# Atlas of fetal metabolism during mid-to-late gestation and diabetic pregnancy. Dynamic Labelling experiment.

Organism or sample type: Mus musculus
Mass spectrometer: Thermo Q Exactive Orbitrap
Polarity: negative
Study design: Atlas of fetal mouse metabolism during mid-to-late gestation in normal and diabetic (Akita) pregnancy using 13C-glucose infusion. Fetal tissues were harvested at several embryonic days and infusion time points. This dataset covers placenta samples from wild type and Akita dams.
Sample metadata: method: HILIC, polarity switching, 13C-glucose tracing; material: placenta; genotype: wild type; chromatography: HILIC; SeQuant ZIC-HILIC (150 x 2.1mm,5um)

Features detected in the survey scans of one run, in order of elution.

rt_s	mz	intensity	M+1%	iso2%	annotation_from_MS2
422	373.1238	2.1e6	31	23
422	367.1034	1.5e6	-	-
422	130.0495	1.4e6	6	-
422	231.0975	1.1e6	8	-
422	433.1119	1.1e6	14	-
422	226.9952	1.1e6	-	-
422	242.0788	8.8e5	7	-
422	368.1065	7.0e5	-	-
422	379.1443	6.9e5	-	-
422	369.1096	6.8e5	-	-
422	370.1134	6.4e5	-	-
422	372.1293	4.2e5	-	-
422	159.0648	4.1e5	-	-
422	366.1075	4.0e5	-	-
422	376.1338	3.5e5	33	25
422	371.1165	3.3e5	-	-
422	118.0397	2.9e5	-	-
425	171.0051	1.1e7	3	1
425	387.1638	5.1e5	15	-
425	294.0280	4.3e5	-	-
428	124.0059	2.9e8	2	5
428	381.1089	4.7e6	11	-
428	256.0946	2.7e6	8	-
428	79.9556	2.3e6	-	-
428	91.0490	2.2e6	-	-
428	318.0948	2.2e6	11	-
428	125.0053	2.0e6	-	-
428	499.0497	1.3e6	11	17
428	374.0354	5.7e5	-	-
428	106.9794	5.6e5	-	-
428	226.0474	4.8e5	-	-
428	316.0332	3.9e5	-	-
428	335.0941	3.4e5	-	-
428	506.1228	3.3e5	14	-
428	874.0924	3.2e5	27	31
428	631.1384	3.2e5	-	-
431	88.0389	1.4e7	7	4
431	249.0210	5.8e6	4	9
431	124.0019	2.1e6	-	-
431	197.0208	2.0e6	6	-
431	124.0106	1.8e6	-	-
431	124.0097	1.4e6	-	-
431	130.0607	1.2e6	5	-
431	125.0029	9.2e5	-	-
431	353.0949	5.5e5	-	-
431	624.0637	4.4e5	20	22
431	749.0783	4.1e5	19	24
431	152.9944	3.3e5	-	-
431	124.0205	3.2e5	-	-
434	363.0725	2.4e6	33	22
434	300.0385	2.2e6	8	4
434	125.0163	2.1e6	5	4
434	369.0927	1.8e6	7	-
434	112.0502	1.1e6	4	-
434	362.0764	6.3e5	-	-
434	98.0055	5.9e5	-	-
434	113.0230	5.0e5	-	-
434	366.0824	4.3e5	37	-
434	175.0305	4.2e5	-	-
434	368.0965	2.9e5	-	-
434	228.0800	2.8e5	-	-
437	175.0234	8.1e7	7	1
437	359.0414	1.1e7	14	3
437	115.0022	8.0e6	4	-
437	358.0452	2.8e6	-	-
437	174.0156	1.3e6	-	-
437	351.0556	4.6e5	-	-
437	173.0442	4.6e5	-	-
437	181.0435	3.5e5	-	-
437	375.0364	3.0e5	-	-
437	191.0548	2.9e5	-	-
441	145.0604	1.4e7	15	13
441	379.0675	2.4e6	16	4
441	271.0032	1.4e6	4	9
441	131.0448	1.3e6	-	-
441	378.0713	6.3e5	-	-
441	148.0705	5.1e5	-	-
441	165.0179	4.9e5	-	-
441	121.0281	4.1e5	-	-
441	113.0342	3.7e5	-	-
441	399.0936	3.4e5	-	-
441	371.0817	3.2e5	-	-
444	471.0686	1.1e6	12	-
447	346.0546	7.7e6	12	4
447	787.1141	4.8e5	32	14
447	292.0579	3.2e5	-	-
450	662.0998	4.5e6	27	11
450	540.0519	4.5e6	19	8
450	127.0498	1.7e6	14	10
450	449.1069	1.2e6	16	-
450	167.0424	3.9e5	13	13
453	218.0659	5.6e5	23	21
453	987.1997	2.8e5	44	18
453	121.0393	2.5e5	-	-
457	324.0926	2.3e7	13	2
457	286.0594	5.4e6	28	20
457	292.0796	3.6e6	2	4
457	611.1591	2.7e6	42	28
457	649.1925	2.2e6	27	6
457	166.0166	2.2e6	12	4
457	617.1792	1.7e6	16	6
457	116.0339	1.4e6	4	-
457	168.0233	1.2e6	-	-
457	289.0695	9.4e5	30	3
457	236.0765	9.4e5	9	-
457	614.1692	5.3e5	41	-
457	671.1538	5.1e5	26	-
457	516.1187	4.9e5	22	-
457	186.0395	4.6e5	-	-
457	306.0824	4.0e5	12	-
457	528.1358	3.8e5	17	-
457	291.0761	3.3e5	-	-
457	657.1786	3.2e5	26	-
460	299.0237	3.7e5	-	-
460	412.0303	3.0e5	-	-
460	377.0007	2.9e5	13	-
463	231.0612	8.3e5	9	-
463	161.0441	7.4e5	8	8
463	104.0339	4.9e5	-	-
466	188.0552	4.8e6	14	11
466	102.0546	3.3e6	-	-
466	144.0652	3.2e5	-	-
466	170.0445	2.8e5	11	-
469	146.0444	3.9e7	-	-
469	128.0339	9.3e6	18	16
469	147.0478	8.2e6	-	-
469	148.0511	7.8e6	-	-
469	149.0545	1.9e6	4	6
469	103.0580	1.6e6	-	-
469	261.0720	1.3e6	10	5
469	166.0278	8.1e5	-	-
469	539.1476	6.9e5	17	-
469	315.0799	5.9e5	-	-
469	150.0579	5.4e5	19	-
469	204.0501	4.2e5	-	-
469	168.0264	4.2e5	-	-
469	243.0613	3.5e5	-	-
469	493.1270	2.5e5	30	-
472	110.9838	3.0e6	-	-
472	267.0714	1.1e6	10	-
472	188.9613	8.0e5	-	-
472	74.0233	7.3e5	-	-
472	266.9391	4.8e5	-	-
472	280.0195	3.0e5	16	17
472	282.9437	2.8e5	-	-
472	453.0999	2.7e5	14	11
472	458.0666	2.5e5	-	-
475	214.0475	8.1e6	5	1
475	78.9576	2.1e6	-	-
475	307.1137	3.1e5	12	-
478	191.0185	2.1e6	6	-
478	209.0291	4.6e5	8	-
482	132.0288	2.0e7	-	-
482	133.0321	3.9e6	9	19
482	134.0355	2.8e6	4	4
482	88.0390	2.2e6	-	-
482	115.0022	1.5e6	13	-
482	87.0073	1.3e6	4	-
482	301.0642	4.2e5	-	-
482	160.0601	4.1e5	-	-
482	89.0424	3.3e5	-	-
485	174.0394	3.0e7	8	1
485	130.0496	2.9e6	7	-
485	114.0182	1.4e6	8	4
485	131.0812	9.5e5	10	6
485	156.0288	5.9e5	9	-
485	247.0384	3.8e5	23	12
488	273.0374	6.6e6	7	2
488	209.0114	1.1e6	7	4
488	272.0533	3.3e5	8	-
491	300.0480	2.6e6	9	2
491	182.0574	1.9e6	5	-
491	134.0457	1.2e6	5	-
491	244.0581	5.6e5	6	-
491	122.9838	2.6e5	-	-
494	334.1245	1.5e6	11	2
494	287.0489	4.1e5	-	-
494	154.0107	4.0e5	20	10
501	171.0051	2.2e6	9	5
501	112.0390	1.1e6	13	8
501	174.0153	5.3e5	7	-
501	115.0490	3.8e5	-	-
504	487.0985	3.0e6	15	4	Citicoline, C14H26N4O11P2 [M-H]-
504	428.0251	2.9e6	12	-
504	166.0530	1.4e6	-	-
504	274.1038	5.9e5	20	16
504	296.0371	4.4e5	7	8
504	190.0167	3.3e5	-	-
504	509.0800	3.0e5	20	-
507	429.0566	4.6e5	11	-
507	280.1030	3.0e5	13	-
510	147.0285	3.3e6	9	6
510	129.0179	1.6e6	8	4
510	323.0276	1.3e6	13	5
510	298.0229	7.5e5	9	4
510	558.0624	5.4e5	21	11
510	258.0376	3.4e5	-	-
513	117.0179	1.5e6	17	13
513	135.0285	1.2e6	-	-
513	210.0274	1.1e6	-	-
513	168.9894	9.9e5	12	-
513	171.9994	4.6e5	-	-
517	606.0724	2.9e7	24	11
517	612.0923	1.6e6	18	12
517	302.5327	1.2e6	22	-
517	628.0542	8.3e5	24	9
517	611.0886	5.8e5	-	-
517	170.9956	3.3e5	-	-
520	426.0209	6.4e6	12	-
520	181.0163	5.2e5	-	-
523	322.0433	3.1e5	11	-
523	202.0709	2.8e5	12	-
526	78.9576	3.8e6	-	-
526	613.1378	2.9e6	25	8
526	194.9956	9.3e5	5	5
526	243.0266	3.1e5	8	-
530	179.0548	5.6e6	6	1
530	303.0119	1.4e6	4	-
530	161.0441	8.3e5	7	-
530	217.9880	7.9e5	-	-
530	193.0341	6.4e5	8	-
530	367.1038	5.8e5	-	-
530	444.0304	4.6e5	-	-
530	340.9963	3.7e5	-	-
530	361.0059	3.6e5	-	-
530	295.9655	2.9e5	-	-
530	351.0984	2.5e5	-	-
533	140.0103	2.3e7	2	1
533	281.0300	2.1e6	7	14
533	229.0108	1.9e6	11	9
533	314.0179	1.2e6	8	4
533	644.1787	9.1e5	24	7
533	347.0385	6.1e5	19	16
533	233.0768	5.9e5	9	-
533	145.0128	4.3e5	17	17
533	341.1077	3.4e5	16	-
533	503.1601	3.1e5	22	-
533	232.0208	2.7e5	13	21
536	78.9576	5.6e6	-	-
536	333.0582	5.3e6	10	3
536	96.9682	4.9e6	-	-
536	219.9770	4.2e5	-	-
536	297.9545	2.8e5	-	-
536	400.9883	2.7e5	-	-
539	237.9877	1.5e6	3	-
539	274.1401	1.3e6	11	-
539	259.9698	5.6e5	-	-
539	136.0225	4.5e5	-	-
539	601.1367	4.1e5	23	-
546	122.9054	4.0e5	-	-
546	238.9759	3.1e5	28	18
549	194.9453	2.7e6	-	-
549	176.9346	2.2e6	-	-
549	259.0216	1.9e6	25	18
549	292.9226	7.1e5	-	-
549	216.9273	6.8e5	-	-
549	265.0417	6.0e5	-	-
549	314.9045	5.2e5	-	-
549	254.9124	4.4e5	-	-
549	236.9016	4.4e5	-	-
549	334.8785	3.2e5	-	-
549	220.8827	3.0e5	-	-
549	356.9981	2.7e5	24	21
552	262.0317	6.3e5	24	20
552	275.0209	3.6e5	-	-
556	133.0128	2.8e7	-	-
556	134.0162	6.9e6	2	26
556	115.0022	6.4e6	-	-
556	135.0196	5.0e6	-	-
556	445.0516	2.0e6	12	3
556	116.0056	1.6e6	-	-
556	117.0090	1.1e6	-	-
556	349.0205	5.1e5	26	21
556	118.0123	3.3e5	16	-
559	560.1382	6.7e5	23	5
559	629.1327	6.4e5	21	6
559	168.9893	2.7e5	15	-
562	289.0322	1.1e6	-	-
562	290.0356	4.4e5	-	-
562	292.0423	3.6e5	-	-
562	291.0389	3.3e5	-	-
569	135.0284	1.4e7	5	1
569	207.0135	2.0e6	6	1
569	423.0209	7.2e5	15	4
569	763.1891	2.8e5	30	11
572	195.9909	3.6e6	4	4
572	94.9792	2.1e6	-	-
572	665.2125	1.5e6	28	8
572	152.9849	1.2e6	3	4
572	404.0126	3.3e5	11	-
575	505.9864	1.1e7	13	5
575	565.0457	7.0e6	36	26
575	124.0060	5.1e6	2	4
575	571.0657	2.8e6	12	6
575	482.1004	2.8e6	17	7
575	152.0009	2.5e6	4	3
575	568.0556	2.3e6	41	28
575	241.0109	1.5e6	7	2
575	426.0211	9.2e5	12	4
575	527.9689	6.1e5	13	6
575	625.9453	3.7e5	12	-
578	402.9935	1.5e6	12	4
582	362.0496	1.2e6	12	4
585	174.9456	3.7e5	-	-
588	425.0794	4.4e6	15	8
588	259.0217	3.9e6	21	14
588	265.0418	8.2e5	-	-
588	254.9809	6.1e5	8	6
588	194.9047	4.4e5	-	-
588	447.0611	3.7e5	15	-
592	262.0317	7.5e5	27	21
592	241.0586	5.0e5	6	-
592	262.9622	3.5e5	12	9
592	317.0980	2.6e5	-	-
595	184.9844	2.7e6	13	8
595	187.9945	1.0e6	-	-
598	275.0876	4.2e5	20	19
598	226.9408	4.0e5	10	17
598	827.2655	3.6e5	34	12
602	303.0825	4.7e5	13	-
602	285.0721	2.6e5	15	-
606	146.0445	2.1e6	6	-
606	128.0340	5.9e5	-	-
606	88.9866	5.5e5	6	-
606	190.0345	3.0e5	-	-
606	102.0547	2.9e5	-	-
606	165.0392	2.6e5	-	-
613	289.0670	3.2e5	12	-
613	271.0565	2.9e5	-	-
616	96.9587	1.5e6	-	-
616	288.9489	9.7e5	-	-
619	88.9866	1.4e6	2	-
619	210.9712	4.4e5	-	-
619	287.9526	2.5e5	9	38
623	96.9587	1.2e7	-	-
623	194.9263	1.1e6	-	-
623	216.9083	9.2e5	-	-
623	166.9737	7.5e5	13	9
623	98.9545	6.5e5	-	-
623	118.9406	6.3e5	-	-
623	588.0731	5.4e5	20	7
623	353.0033	3.9e5	8	-
623	264.9417	3.2e5	-	-
623	169.9838	3.0e5	-	-
626	174.9361	8.9e5	-	-
626	535.0826	2.5e5	47	-
630	611.1426	2.1e7	27	10
630	305.0679	3.8e6	25	-
630	709.1100	2.8e6	27	15
630	252.9139	8.1e5	-	-
630	731.0923	6.4e5	26	16
633	94.9792	2.1e6	-	-
633	482.9596	1.6e6	12	5
633	633.1245	1.5e6	25	10
636	261.0720	4.8e5	9	-
636	655.1065	3.5e5	26	-
636	554.1213	3.1e5	25	-
640	113.0140	1.2e6	-	-
640	442.0156	6.3e5	12	-
640	114.0173	2.8e5	-	-
643	129.0179	1.1e6	-	-
643	173.0078	9.7e5	-	-
643	130.0213	3.6e5	-	-
643	85.0281	3.3e5	-	-
643	175.0146	3.3e5	-	-
643	174.0112	3.2e5	-	-
646	191.0185	2.3e7	-	-
646	193.0251	8.0e6	-	-
646	192.0219	7.5e6	-	-
646	111.0074	4.7e6	-	-
646	194.0285	2.6e6	-	-
646	112.0107	2.0e6	-	-
646	195.0320	9.8e5	24	5
646	87.0074	4.8e5	-	-
646	114.0174	4.4e5	-	-
646	372.9691	3.8e5	33	-
649	294.9924	7.4e5	31	2
649	640.1380	4.8e5	24	7
656	604.0680	2.3e6	31	18
656	610.0878	6.7e5	13	4
656	607.0779	5.8e5	35	26
656	481.9755	4.3e5	12	-
656	626.0498	3.7e5	33	21
659	345.0076	3.1e5	-	-
663	338.9876	9.0e5	26	19
663	341.9976	3.5e5	21	19
663	174.9456	2.8e5	-	-
673	304.0778	4.3e5	11	-
676	159.1125	3.5e5	7	-
683	272.8825	4.4e5	-	-
693	521.9815	6.8e5	12	5
710	94.9792	2.5e6	-	-
710	323.1449	1.3e6	14	1
710	497.0637	4.2e5	21	6
710	170.9956	2.5e5	-	-
713	169.0969	5.8e5	8	-
713	485.1970	5.7e5	21	5
716	145.0967	2.4e7	0	-
716	313.1848	1.7e6	12	1
716	146.1001	1.5e6	2	-
